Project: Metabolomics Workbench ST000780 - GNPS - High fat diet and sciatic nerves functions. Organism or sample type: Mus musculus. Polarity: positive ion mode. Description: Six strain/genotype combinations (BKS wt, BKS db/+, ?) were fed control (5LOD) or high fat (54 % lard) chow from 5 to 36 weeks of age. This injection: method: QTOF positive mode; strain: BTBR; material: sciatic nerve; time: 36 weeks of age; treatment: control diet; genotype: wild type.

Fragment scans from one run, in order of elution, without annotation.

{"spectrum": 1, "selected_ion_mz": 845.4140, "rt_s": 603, "peak_list": [[843.0240,4],[828.7123,43],[827.7095,4],[810.7022,9],[604.5350,4],[602.5207,17],[601.5179,9],[600.5056,25],[599.5017,13],[576.5047,28],[575.5015,18],[574.4880,100],[573.4854,85],[572.4743,38],[571.4710,24],[550.4899,36],[549.4866,27],[548.4734,65],[547.4705,54],[546.4591,26],[545.4551,18],[261.2219,5]]}

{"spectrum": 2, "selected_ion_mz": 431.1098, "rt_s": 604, "peak_list": [[431.1123,5],[237.0832,100],[195.0360,73],[134.9778,4],[116.9677,20]]}

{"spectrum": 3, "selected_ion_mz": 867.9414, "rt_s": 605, "peak_list": [[858.7085,8],[841.7056,9],[832.7697,8],[808.5916,8],[683.5739,9],[601.5209,24],[599.4913,18],[599.4717,4],[593.5154,9],[587.4984,100],[585.5073,5],[580.5242,8],[579.5161,9],[576.5213,5],[573.4856,77],[571.4604,5],[563.5016,6],[561.4852,98],[559.4733,20],[559.4572,10],[551.4838,6],[88.0766,7]]}

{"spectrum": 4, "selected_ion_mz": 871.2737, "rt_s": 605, "peak_list": [[854.7244,36],[853.7213,31],[836.7147,6],[835.7098,5],[602.5186,7],[601.5147,11],[600.5029,41],[599.4984,75],[598.4884,20],[597.4840,34],[576.5032,33],[575.4986,63],[574.4867,48],[573.4828,100],[572.4728,20],[571.4687,37],[547.4693,3],[337.2729,3],[317.2479,2],[311.2576,3],[263.2369,4],[261.2213,7]]}

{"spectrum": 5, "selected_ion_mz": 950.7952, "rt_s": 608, "peak_list": [[950.7968,100],[947.7421,1],[794.6850,1],[792.6736,1],[791.6577,1],[774.6574,2],[773.6265,1],[763.6681,5],[679.5716,3],[619.5313,1],[605.5431,3],[603.5303,14],[601.5104,2],[509.3812,8],[507.3597,1],[495.4072,1],[493.3863,12],[491.3735,2],[465.3941,2],[463.3775,2],[381.2946,1],[339.2873,1]]}

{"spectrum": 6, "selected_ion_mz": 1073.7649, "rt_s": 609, "peak_list": [[1073.7689,77],[195.0361,100],[116.9692,6]]}

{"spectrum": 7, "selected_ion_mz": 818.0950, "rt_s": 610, "peak_list": [[760.5566,31],[633.5871,19],[633.5589,28],[575.4918,24],[573.4882,27],[573.4657,12],[551.4897,9],[549.4885,13],[549.4714,6],[547.4672,84],[545.4559,6],[519.4357,16],[264.2715,8],[185.0762,5],[184.0955,3],[184.0747,100],[124.9990,7]]}

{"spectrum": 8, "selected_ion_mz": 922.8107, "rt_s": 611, "peak_list": [[919.8113,3],[905.7552,61],[887.7438,6],[651.5303,11],[649.5164,5],[627.5306,9],[625.5165,61],[623.5010,44],[621.5438,4],[607.5633,2],[603.5333,2],[601.5172,100],[599.5021,40],[597.4850,4],[575.5035,13],[573.4865,7],[339.2901,6],[337.2731,8],[287.2365,6],[269.2262,4],[263.2386,2],[203.1797,4]]}

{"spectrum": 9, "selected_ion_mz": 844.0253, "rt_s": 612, "peak_list": [[659.6003,14],[628.5911,8],[577.5435,4],[577.5150,9],[575.5048,15],[573.5228,5],[573.5045,5],[573.4792,18],[571.4637,7],[549.4838,9],[547.4824,5],[547.4681,10],[185.0812,7],[184.0940,3],[184.0728,100],[124.9975,15]]}

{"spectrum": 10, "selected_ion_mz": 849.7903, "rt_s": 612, "peak_list": [[847.0390,3],[832.7354,22],[814.7232,3],[606.5455,3],[605.5381,2],[604.5291,15],[603.5248,14],[602.5206,7],[578.5116,90],[577.5085,100],[576.5021,94],[575.4948,62],[574.4903,28],[573.4849,6],[552.4960,37],[551.4939,49],[550.4860,57],[549.4788,49],[548.4743,26],[547.4706,6],[264.2396,2]]}

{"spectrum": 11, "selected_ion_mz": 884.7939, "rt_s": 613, "peak_list": [[881.9233,3],[867.7338,56],[855.7451,3],[849.7283,5],[613.5146,10],[611.4956,3],[603.5257,4],[601.5126,26],[599.5007,81],[597.4861,11],[589.5137,42],[587.4990,100],[585.4833,44],[575.4976,26],[573.4816,14],[571.4720,3],[563.4971,6],[561.4844,4],[339.2892,4],[337.2711,3],[263.2384,4],[261.2195,4]]}

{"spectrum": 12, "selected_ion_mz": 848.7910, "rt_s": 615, "peak_list": [[846.0339,4],[831.7318,24],[813.7169,4],[605.5391,4],[604.5358,3],[603.5236,18],[602.5200,13],[601.5195,3],[579.5228,5],[578.5197,4],[577.5078,100],[576.5046,90],[575.4951,89],[574.4894,58],[573.4865,17],[553.5073,5],[552.5043,4],[551.4932,52],[550.4899,50],[549.4797,54],[548.4741,40],[547.4705,13]]}

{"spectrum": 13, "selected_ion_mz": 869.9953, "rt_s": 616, "peak_list": [[810.5930,6],[603.5286,10],[601.5198,7],[599.5061,8],[597.5044,12],[577.5421,16],[577.5109,77],[576.4969,64],[575.4996,100],[574.4894,63],[573.4930,9],[573.4733,12],[572.4692,13],[551.5142,14],[551.4892,33],[550.4870,51],[549.5133,5],[549.4877,42],[548.4767,45],[547.5078,6],[547.4672,16],[184.0722,25]]}

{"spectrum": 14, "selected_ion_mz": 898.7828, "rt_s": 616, "peak_list": [[898.7739,56],[895.8969,7],[881.7483,85],[863.7421,16],[627.5300,5],[617.5099,3],[603.5263,32],[603.1229,7],[602.9169,4],[602.5511,4],[601.5115,100],[601.1040,4],[599.4966,78],[575.4998,4],[525.4636,3],[339.2892,9],[337.2738,7],[319.2633,3],[265.2530,6],[263.2372,11],[261.2218,6],[245.2268,4]]}

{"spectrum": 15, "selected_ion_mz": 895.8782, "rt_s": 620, "peak_list": [[886.7679,7],[869.7714,20],[869.7291,6],[836.6304,23],[836.5962,6],[827.7068,15],[712.6253,23],[615.5196,27],[603.5292,14],[601.5143,98],[599.5069,23],[591.5407,9],[589.5121,100],[587.4966,96],[579.5266,7],[575.4852,6],[573.4921,27],[551.5004,11],[325.2688,10],[319.2605,6],[184.0772,8],[88.0775,19]]}

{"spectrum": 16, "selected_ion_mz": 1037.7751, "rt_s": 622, "peak_list": [[1037.7607,100],[903.7665,2],[880.7443,2],[879.7339,15],[879.7028,2],[854.7351,2],[850.7580,2],[849.7958,3],[849.7600,2],[848.7668,2],[843.6680,6],[823.7572,3],[822.7530,2],[195.0366,87],[116.9697,6]]}

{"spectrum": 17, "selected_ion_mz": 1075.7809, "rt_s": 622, "peak_list": [[1075.7772,100],[881.7465,31],[880.7394,12],[879.7361,3],[195.0363,95],[116.9694,5]]}

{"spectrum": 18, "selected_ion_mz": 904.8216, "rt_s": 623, "peak_list": [[904.8155,100],[887.7928,2],[887.7637,1],[874.7703,1],[857.7521,2],[621.4862,1],[607.5423,2],[606.5417,5],[605.5330,10],[604.5280,11],[603.5272,15],[602.5221,3],[601.5128,6],[577.5108,5],[577.2593,1],[577.0723,1],[575.4957,7],[339.2879,1],[265.2533,2],[247.2409,1],[237.2191,1],[100.1130,4]]}

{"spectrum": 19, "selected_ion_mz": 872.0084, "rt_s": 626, "peak_list": [[868.9384,6],[854.7346,11],[848.7732,5],[603.5332,29],[603.5042,6],[601.5293,9],[600.5089,12],[599.5123,9],[599.4975,7],[577.5163,94],[576.5108,4],[575.4977,100],[574.4793,12],[573.4846,20],[551.5010,56],[549.4853,74],[547.4742,6],[313.2758,6],[311.2678,5],[239.2361,5],[185.0780,5],[184.0741,77]]}

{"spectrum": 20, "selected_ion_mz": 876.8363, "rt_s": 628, "peak_list": [[873.9726,6],[859.7610,30],[841.7514,5],[605.5391,49],[604.5363,43],[603.5239,80],[602.5202,68],[601.5178,22],[579.5226,61],[578.5197,60],[577.5073,100],[576.5037,94],[575.5013,44],[574.4896,2],[340.2930,2],[266.2571,2],[265.2523,4],[264.2412,3],[263.2380,3]]}

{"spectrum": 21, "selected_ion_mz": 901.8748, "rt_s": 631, "peak_list": [[898.9042,7],[884.7678,60],[866.7610,11],[630.5483,3],[628.5324,4],[606.5448,4],[605.5499,2],[604.5296,67],[603.5275,56],[602.5147,100],[601.5111,77],[600.5845,3],[600.5025,9],[599.4981,4],[578.5173,3],[576.5015,3],[340.2917,4],[339.2883,8],[266.2554,3],[265.2522,6],[264.2397,3],[263.2365,7]]}

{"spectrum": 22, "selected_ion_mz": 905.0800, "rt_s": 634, "peak_list": [[887.7856,10],[607.5452,4],[606.5416,6],[605.5374,100],[604.5335,92],[603.5288,35],[602.5199,4]]}

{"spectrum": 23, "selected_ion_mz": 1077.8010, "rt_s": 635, "peak_list": [[1077.7959,100],[1059.9144,2],[883.7534,37],[882.7530,9],[217.0240,2],[195.0357,95],[116.9680,6]]}

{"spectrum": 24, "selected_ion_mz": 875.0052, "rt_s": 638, "peak_list": [[857.7516,9],[689.6404,4],[603.5321,34],[601.5177,51],[577.5177,43],[575.5010,100],[184.0734,3]]}

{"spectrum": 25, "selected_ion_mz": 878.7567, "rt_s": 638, "peak_list": [[875.9811,4],[861.7774,11],[607.5532,4],[606.5527,3],[605.5385,80],[604.5353,72],[603.5328,27],[581.5367,2],[580.5323,2],[579.5214,100],[578.5188,99],[577.5158,53],[576.5053,5],[575.4991,2],[266.2567,3],[265.2525,3]]}

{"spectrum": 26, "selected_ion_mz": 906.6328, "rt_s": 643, "peak_list": [[889.7975,8],[609.5595,2],[608.5576,5],[607.5463,59],[606.5426,100],[605.5394,80],[604.5345,37],[603.5278,9]]}

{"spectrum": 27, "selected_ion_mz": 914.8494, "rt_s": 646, "peak_list": [[897.7841,20],[896.8600,3],[879.7690,6],[641.5364,3],[632.6288,7],[630.6044,4],[629.5435,5],[627.5297,7],[619.5635,3],[617.5471,65],[615.5316,100],[613.5194,5],[605.5510,6],[603.5305,15],[602.5253,3],[601.5134,81],[599.5092,7],[593.5472,8],[591.5303,16],[587.5092,2],[573.4855,3],[339.2878,4]]}

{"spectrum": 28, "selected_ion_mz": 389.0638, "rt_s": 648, "peak_list": [[389.0647,6],[371.0541,17],[195.0367,100],[134.9791,5],[116.9690,28]]}

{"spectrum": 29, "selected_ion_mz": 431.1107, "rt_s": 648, "peak_list": [[431.1117,7],[237.0835,100],[195.0367,73],[134.9798,4],[116.9688,18]]}

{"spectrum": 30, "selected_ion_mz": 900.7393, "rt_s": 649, "peak_list": [[883.7684,17],[865.7653,2],[603.5309,60],[601.5153,100],[339.2892,2],[265.2524,2],[263.2369,2],[184.0733,3]]}

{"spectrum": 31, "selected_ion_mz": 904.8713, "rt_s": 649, "peak_list": [[901.9232,7],[887.7986,20],[869.7858,2],[633.5790,4],[631.5594,50],[607.5388,8],[607.3528,5],[607.1584,9],[606.9520,6],[606.5821,6],[605.5423,100],[604.5403,22],[603.5279,88],[601.6010,2],[577.5131,49],[575.4989,3],[341.3044,3],[339.2891,4],[265.2528,8],[247.2427,2]]}

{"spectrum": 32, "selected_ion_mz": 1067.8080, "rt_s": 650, "peak_list": [[1050.0198,5],[909.7786,19],[873.7093,100],[872.7069,14],[195.0354,70],[184.0733,7],[116.9701,3]]}

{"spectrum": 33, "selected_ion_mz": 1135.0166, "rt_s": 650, "peak_list": [[1135.0087,54],[1117.0045,100],[632.6307,11],[614.6173,3],[604.6017,4],[264.2682,5]]}

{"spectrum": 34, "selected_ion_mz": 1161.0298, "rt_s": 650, "peak_list": [[1161.0293,100],[1143.0201,75],[792.6718,2],[648.6274,3],[632.6263,3],[630.6169,16],[614.6235,2],[612.6078,4],[513.4112,2],[264.2668,3]]}

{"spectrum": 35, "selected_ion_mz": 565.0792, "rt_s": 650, "peak_list": [[565.0803,8],[371.0551,100],[353.0447,4],[329.0084,14],[310.9951,5],[268.9500,3],[195.0368,26],[116.9698,3]]}

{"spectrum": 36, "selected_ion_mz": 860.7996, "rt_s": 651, "peak_list": [[860.7944,100],[843.7770,24],[675.6320,3],[675.6042,2],[603.5361,8],[601.5157,16],[589.5530,33],[587.5361,29],[579.5370,6],[577.5158,2],[575.5006,21],[573.4874,2],[563.5366,91],[561.5220,74],[551.5063,4],[537.5272,2],[184.0706,2]]}

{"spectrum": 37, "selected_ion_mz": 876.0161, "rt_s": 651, "peak_list": [[858.7547,13],[690.6458,3],[604.5366,41],[603.5330,19],[602.5195,45],[601.5168,21],[578.5209,37],[577.5151,20],[576.5051,100],[575.5016,53]]}

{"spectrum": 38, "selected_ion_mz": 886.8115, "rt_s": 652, "peak_list": [[883.7632,8],[869.7917,28],[615.5447,2],[613.5545,2],[604.5399,2],[603.5343,4],[601.5142,24],[599.5065,4],[589.5526,100],[587.5361,83],[563.5359,3],[184.0739,10]]}

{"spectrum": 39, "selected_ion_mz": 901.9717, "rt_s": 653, "peak_list": [[884.7733,17],[866.7645,3],[604.5341,50],[603.5306,31],[602.5191,100],[601.5151,54],[184.0727,3]]}

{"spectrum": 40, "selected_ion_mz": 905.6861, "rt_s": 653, "peak_list": [[902.9218,7],[888.8022,20],[870.7900,2],[634.5800,4],[632.5649,38],[631.5622,21],[608.5599,8],[608.1612,5],[607.5730,6],[606.5461,100],[605.5430,97],[604.5316,88],[603.5284,74],[578.5185,35],[577.5161,25],[576.5034,4],[575.5003,3],[341.3047,2],[339.2892,3],[267.2686,2],[266.2567,4],[265.2532,7]]}

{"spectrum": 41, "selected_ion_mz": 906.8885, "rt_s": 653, "peak_list": [[903.9244,6],[889.8059,15],[633.5699,25],[632.5655,20],[631.5617,5],[609.5674,4],[608.5675,4],[607.5508,100],[606.5471,96],[605.5382,93],[604.5330,78],[603.5313,35],[579.5228,19],[578.5195,21],[577.5145,9],[576.5057,2],[266.2558,4],[265.2525,4]]}

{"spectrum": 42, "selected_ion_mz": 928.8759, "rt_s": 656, "peak_list": [[911.8025,21],[893.7899,3],[870.6863,2],[734.5711,3],[631.5635,48],[629.5475,100],[627.5334,8],[607.5688,3],[605.5464,15],[603.5323,31],[601.5154,56],[579.5280,6],[577.5187,2],[339.2886,3],[184.0734,6]]}

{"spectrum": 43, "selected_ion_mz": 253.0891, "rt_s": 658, "peak_list": [[253.0899,10],[195.0366,100],[152.9895,3],[134.9796,6],[116.9692,79],[114.9529,3],[88.9382,3],[59.0637,47]]}

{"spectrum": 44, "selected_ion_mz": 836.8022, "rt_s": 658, "peak_list": [[836.7983,24],[819.7750,14],[591.5707,3],[577.5175,21],[565.5538,6],[563.5366,100],[551.5021,7],[537.5215,72]]}

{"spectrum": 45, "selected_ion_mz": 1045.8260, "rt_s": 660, "peak_list": [[1045.8140,100],[986.7746,5],[985.7664,34],[881.7487,6],[851.7104,12],[746.6784,3],[745.6746,3],[744.6583,3],[605.5427,2],[603.5345,3],[197.0398,3],[196.0384,15],[195.0364,75],[116.9696,4]]}

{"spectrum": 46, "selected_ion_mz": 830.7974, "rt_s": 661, "peak_list": [[830.7926,100],[813.7705,9],[689.6437,11],[561.5554,2],[559.5427,42],[557.5264,8],[535.5438,10],[533.5279,65],[531.5179,4],[263.2356,2],[184.0741,3]]}

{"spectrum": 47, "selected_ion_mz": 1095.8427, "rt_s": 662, "peak_list": [[1095.8408,100],[1078.9958,1],[1078.0535,2],[1078.0116,3],[1060.9017,2],[1060.8696,2],[1030.8479,2],[1030.8148,2],[1000.7865,1],[937.8047,8],[907.8567,1],[901.7366,23],[237.0833,17],[195.0358,65],[184.0721,2],[116.9681,3]]}

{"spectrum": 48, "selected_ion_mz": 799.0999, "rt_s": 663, "peak_list": [[799.0983,16],[605.0718,34],[587.0610,4],[411.0469,100],[393.0346,4],[217.0185,63]]}

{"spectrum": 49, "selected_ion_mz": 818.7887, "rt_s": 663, "peak_list": [[818.7896,100],[801.7650,5],[801.6892,4],[760.5834,19],[633.5874,6],[633.5664,2],[575.5735,4],[575.4996,5],[573.5581,9],[573.4900,5],[547.5429,80],[547.4683,23],[545.5288,8],[545.4476,2],[533.5311,3],[521.5265,21],[521.4520,5],[519.5135,14],[519.4382,4],[237.2205,2],[184.0732,8]]}

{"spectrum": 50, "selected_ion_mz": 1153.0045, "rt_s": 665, "peak_list": [[1153.0009,100],[1135.9823,3],[1135.9440,1],[1135.8623,1],[1117.8368,2],[1087.8004,2],[1057.7513,3],[985.7442,3],[881.7511,18],[879.7420,11],[855.7370,13],[853.7206,29],[603.5325,6],[601.5135,15],[599.5004,10],[597.4863,2],[577.5168,3],[575.4988,8],[573.4858,6],[571.4675,3],[237.0827,6],[195.0363,1]]}

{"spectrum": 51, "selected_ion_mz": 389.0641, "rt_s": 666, "peak_list": [[389.0662,4],[371.0559,17],[195.0374,100],[152.9900,2],[134.9789,4],[116.9693,30]]}

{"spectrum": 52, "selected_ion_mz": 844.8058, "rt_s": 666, "peak_list": [[844.8001,75],[841.9729,5],[827.7819,14],[827.7175,11],[659.5929,8],[601.5153,5],[599.4999,4],[575.5029,4],[573.5562,61],[573.4843,69],[571.5480,7],[571.4695,6],[559.5399,3],[549.5579,11],[549.4868,5],[547.5429,100],[547.4673,20],[545.5283,8],[545.4551,6],[184.0736,78]]}

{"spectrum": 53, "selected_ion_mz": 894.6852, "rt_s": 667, "peak_list": [[894.6864,100],[891.9662,1],[885.7620,2],[877.7988,4],[835.6163,15],[711.6218,8],[689.6459,3],[649.6124,2],[635.5901,2],[621.5752,36],[620.5677,2],[607.5633,47],[595.5545,3],[594.5507,3],[593.5471,35],[592.5307,2],[579.5333,29],[578.5198,2],[565.5188,3],[551.5015,7],[549.5590,29],[547.5455,4]]}

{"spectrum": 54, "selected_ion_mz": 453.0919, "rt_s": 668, "peak_list": [[453.0959,22],[259.0644,100],[217.0172,25]]}

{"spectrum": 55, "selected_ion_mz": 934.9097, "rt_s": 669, "peak_list": [[931.8638,2],[917.8371,8],[663.6127,4],[662.6114,3],[661.5995,14],[660.5977,10],[637.6021,6],[636.5918,3],[635.5859,100],[634.5839,89],[633.5759,50],[632.5684,25],[631.5650,7],[607.5538,24],[606.5504,25],[605.5407,50],[604.5373,40],[603.5352,14],[579.5234,7],[578.5224,7],[577.5121,8],[576.5065,5]]}

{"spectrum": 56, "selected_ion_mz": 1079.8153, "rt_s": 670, "peak_list": [[1079.8110,100],[885.7759,5],[195.0366,86],[116.9678,5]]}

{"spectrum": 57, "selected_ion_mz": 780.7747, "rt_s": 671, "peak_list": [[780.7737,100],[745.6211,12],[721.4875,3],[662.5794,2],[639.5699,3],[535.5437,80],[509.4534,4],[507.5121,96],[475.3242,5],[474.3370,3],[417.3367,2],[393.0424,3],[392.2892,9],[389.3036,22],[361.2765,2],[229.2169,2]]}

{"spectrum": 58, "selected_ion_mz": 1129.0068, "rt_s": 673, "peak_list": [[1129.0039,100],[1111.9757,6],[883.7745,1],[857.7535,10],[855.7386,28],[837.7284,1],[831.7383,4],[829.7232,18],[603.5317,9],[601.5157,9],[599.5024,2],[577.5157,13],[575.5012,22],[573.4843,9],[551.4981,1],[549.4843,4],[547.4699,2]]}

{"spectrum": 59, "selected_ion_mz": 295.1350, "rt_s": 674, "peak_list": [[295.1362,5],[237.0833,97],[196.0390,2],[195.0367,100],[152.9884,2],[134.9795,6],[116.9691,58]]}

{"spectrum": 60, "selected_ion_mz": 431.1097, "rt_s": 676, "peak_list": [[431.1117,7],[237.0832,100],[195.0367,75],[134.9788,3],[116.9686,17]]}

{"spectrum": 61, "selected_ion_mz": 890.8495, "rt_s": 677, "peak_list": [[873.8184,17],[645.6185,2],[619.6005,29],[617.5843,31],[605.5476,4],[603.5333,18],[593.5848,26],[591.5662,100],[589.5544,7],[577.5160,5],[575.5018,10],[563.5347,4],[549.4884,2],[59.0632,2]]}

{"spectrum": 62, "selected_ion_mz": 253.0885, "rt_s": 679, "peak_list": [[253.0895,11],[195.0366,100],[152.9892,3],[134.9791,6],[116.9688,77],[114.9520,3],[88.9379,3],[59.0634,48]]}

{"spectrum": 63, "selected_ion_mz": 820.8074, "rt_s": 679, "peak_list": [[803.7757,4],[803.7036,4],[762.5915,4],[603.5333,3],[577.5118,6],[575.5727,13],[575.5029,39],[561.5547,4],[549.5579,57],[549.4857,100],[548.4695,3],[547.5428,65],[547.4708,67],[535.5481,3],[533.5286,2],[523.4697,13],[521.5273,22],[521.4498,34],[239.2370,2],[237.2207,3]]}
